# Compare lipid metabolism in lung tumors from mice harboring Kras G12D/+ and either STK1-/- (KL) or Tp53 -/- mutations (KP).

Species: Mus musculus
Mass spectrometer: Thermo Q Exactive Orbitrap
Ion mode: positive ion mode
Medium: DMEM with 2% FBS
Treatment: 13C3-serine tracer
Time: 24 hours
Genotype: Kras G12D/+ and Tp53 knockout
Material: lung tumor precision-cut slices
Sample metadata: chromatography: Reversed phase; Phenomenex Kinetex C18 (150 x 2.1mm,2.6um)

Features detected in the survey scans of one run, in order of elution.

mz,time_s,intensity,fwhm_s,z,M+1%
867.516,620,6.9e6,6,1,51
719.485,620,1.3e6,8,1,63
773.551,621,1.1e6,8,-,-
737.515,621,8.8e5,8,-,-
898.542,621,9.2e5,7,-,-
825.506,622,6.0e6,5,1,49
860.543,622,5.0e6,5,1,49
843.517,622,2.8e6,5,1,56
772.548,622,2.7e6,7,-,-
750.563,622,1.9e6,5,1,41
752.506,622,1.9e6,6,-,-
807.495,622,1.8e6,6,1,56
590.480,622,1.2e6,7,1,32
819.516,623,6.1e6,5,1,55
783.495,623,5.4e6,5,1,53
841.498,623,3.7e6,5,1,49
850.542,623,1.8e6,10,1,42
865.498,623,1.6e6,6,1,52
783.563,623,1.4e6,6,1,46
833.517,623,1.7e6,12,1,43
992.738,624,1.0e6,9,1,74
547.519,624,4.3e6,5,1,36
587.511,624,1.0e6,5,1,35
778.508,625,1.5e6,6,1,26
759.495,625,1.4e6,5,1,51
753.506,625,4.7e6,5,1,43
735.495,625,2.5e6,5,1,43
771.516,625,2.1e6,5,1,45
788.543,625,1.9e6,6,1,46
793.499,625,1.7e6,5,1,46
622.490,625,8.1e5,13,-,-
729.543,626,1.4e6,5,1,44
540.503,627,7.2e6,5,1,34
621.487,627,1.7e6,12,-,-
810.527,627,1.4e6,6,1,50
934.639,627,1.3e6,5,1,64
857.516,628,5.4e6,6,1,44
673.527,628,2.9e6,6,1,41
798.564,628,1.4e6,18,-,-
948.559,628,1.1e6,5,1,54
1202.334,628,7.9e5,24,-,-
874.543,628,5.7e6,5,1,47
879.498,628,1.4e6,5,1,61
745.501,629,5.4e6,6,1,43
767.482,629,2.9e6,6,1,42
886.559,629,2.5e6,5,1,53
869.533,629,1.1e6,5,1,48
748.548,629,3.1e6,7,1,46
851.521,629,2.3e6,5,1,63
725.511,629,1.2e6,13,1,42
1203.334,629,8.9e5,24,1,108
891.514,629,7.9e5,5,1,54
692.521,629,7.7e5,5,1,46
924.559,630,3.3e6,5,1,51
907.532,631,1.8e6,5,1,64
594.449,631,8.8e5,6,-,-
881.515,631,1.3e6,6,1,47
884.540,632,3.1e6,6,-,-
678.507,632,1.6e6,5,1,50
776.580,632,1.6e6,5,1,53
905.514,632,7.5e5,6,-,-
876.559,633,6.0e6,6,1,45
859.532,633,4.9e6,5,-,-
717.467,633,4.7e6,5,1,35
902.564,633,8.3e5,7,1,31
1411.946,633,7.8e5,3,1,79
695.485,633,8.2e6,5,1,39
1389.964,633,7.9e5,4,1,85
860.541,634,4.5e6,6,1,47
671.503,634,2.8e6,5,1,46
843.516,634,1.8e6,9,-,-
827.522,634,1.2e6,8,1,56
786.527,634,3.6e6,5,1,42
680.522,634,2.5e6,6,1,42
814.545,634,8.9e5,6,-,-
791.483,634,7.2e5,5,1,53
623.385,635,1.6e6,5,1,40
759.495,635,4.4e6,5,1,46
769.500,635,2.5e6,6,1,43
566.454,635,1.3e6,6,1,35
844.519,635,9.6e5,10,-,-
795.517,636,5.7e6,6,1,53
720.517,636,4.7e6,6,1,43
836.543,636,4.5e6,5,1,47
647.503,636,4.1e6,10,1,47
817.498,636,2.3e6,5,1,47
819.517,636,1.9e6,5,1,56
561.487,636,1.4e6,6,1,39
831.499,636,1.1e6,6,1,43
812.543,636,7.5e6,6,1,52
809.517,636,5.5e6,6,1,46
826.543,636,4.0e6,6,1,46
664.602,637,1.5e6,35,-,-
711.495,637,3.8e6,4,1,36
729.506,637,3.3e6,5,1,38
747.516,637,2.8e6,5,1,48
700.490,638,6.1e6,6,1,41
793.498,638,3.7e6,4,1,47
754.509,638,7.2e5,5,-,-
926.574,638,2.2e6,6,1,59
737.570,639,1.8e6,8,-,-
698.472,639,7.1e5,5,1,38
1205.333,639,7.1e5,24,-,-
1492.010,639,9.6e5,5,1,100
1513.991,639,8.3e5,3,1,68
743.482,640,5.2e6,4,1,47
665.606,640,7.8e5,35,-,-
1463.976,640,1.3e6,4,1,81
780.551,641,7.1e5,6,1,55
608.464,642,7.5e6,5,1,37
854.538,642,6.0e6,7,1,43
1441.994,642,4.5e6,5,1,96
905.513,642,4.2e6,4,1,58
1604.026,642,2.8e6,4,1,126
778.522,642,2.0e6,15,-,-
857.781,642,1.2e6,36,-,-
850.250,642,8.2e5,4,1,81
923.779,642,7.5e6,59,1,53
838.558,642,6.4e6,6,1,51
664.490,642,5.7e6,5,1,36
785.510,642,5.6e6,6,1,54
821.532,642,5.5e6,6,1,50
921.773,642,5.3e6,38,1,40
1766.057,642,3.2e6,4,1,110
994.785,642,1.6e6,24,-,-
853.768,642,1.5e6,36,1,87
930.790,642,1.4e6,36,-,-
948.782,642,1.3e6,25,-,-
822.563,642,1.2e6,7,1,63
856.777,642,1.2e6,38,-,-
882.754,642,1.1e6,37,-,-
1430.836,642,1.0e6,8,1,81
885.764,642,9.3e5,32,-,-
1783.086,642,7.3e5,4,1,85
750.506,643,3.5e6,6,1,47
587.503,643,1.2e6,6,1,53
782.569,643,7.5e5,7,1,48
766.522,643,7.1e5,5,-,-
1556.026,643,1.7e6,4,1,78
569.218,643,1.0e6,6,-,-
1759.085,643,8.7e5,6,1,90
746.532,644,6.9e6,6,1,45
1742.057,644,3.5e6,6,1,108
1735.084,644,1.3e6,5,1,110
776.543,644,8.6e5,5,1,33
1718.058,644,5.5e6,6,1,101
779.522,644,3.1e6,6,1,30
997.795,644,2.5e6,27,1,59
1580.026,644,1.4e6,5,1,91
814.560,644,1.4e6,4,1,45
975.801,644,9.1e5,30,-,-
634.480,645,4.7e6,6,1,45
790.559,645,1.8e6,5,-,-
797.532,645,1.7e6,5,1,46
995.788,645,1.1e6,25,-,-
931.793,645,9.5e5,25,1,49
755.521,645,4.6e6,5,1,47
773.532,645,3.2e6,5,1,40
857.514,645,3.0e6,7,-,-
774.563,645,2.2e6,17,1,52
555.292,645,2.0e6,7,1,28
531.462,645,9.0e5,20,-,-
583.508,645,7.3e5,6,-,-
1694.058,646,5.2e6,5,1,104
737.510,646,4.6e6,5,1,34
1670.058,646,2.6e6,6,1,80
688.490,646,1.7e6,5,1,40
888.575,646,1.4e6,5,1,63
855.775,646,1.3e6,37,-,-
871.548,646,1.0e6,3,1,45
1711.085,646,9.0e5,5,1,151
880.572,646,8.8e5,5,-,-
881.514,646,3.8e6,6,1,48
1184.769,646,2.4e6,5,1,63
798.736,646,1.9e6,36,-,-
944.769,646,1.5e6,33,1,64
772.547,646,1.2e6,13,-,-
770.532,646,1.1e6,8,1,47
893.674,646,8.6e5,5,-,-
904.590,646,8.5e5,2,-,-
850.758,647,2.0e6,37,1,71
858.518,647,1.3e6,7,-,-
805.539,647,1.2e6,12,-,-
795.726,647,9.7e5,36,-,-
767.594,647,9.6e5,6,1,56
603.292,647,8.0e5,9,-,-
920.769,647,7.5e6,39,-,-
647.421,647,5.7e6,4,1,42
930.847,647,2.0e6,37,-,-
665.432,647,1.8e6,4,1,37
657.234,647,1.7e6,5,1,25
734.496,647,1.6e6,11,1,74
804.539,647,1.3e6,10,-,-
1243.751,647,1.1e6,9,1,69
858.784,647,8.4e5,36,-,-
682.459,647,7.3e5,6,1,68
537.487,648,4.2e6,5,1,37
579.508,648,2.2e6,5,1,36
859.788,648,9.1e5,35,-,-
699.542,648,7.7e5,9,-,-
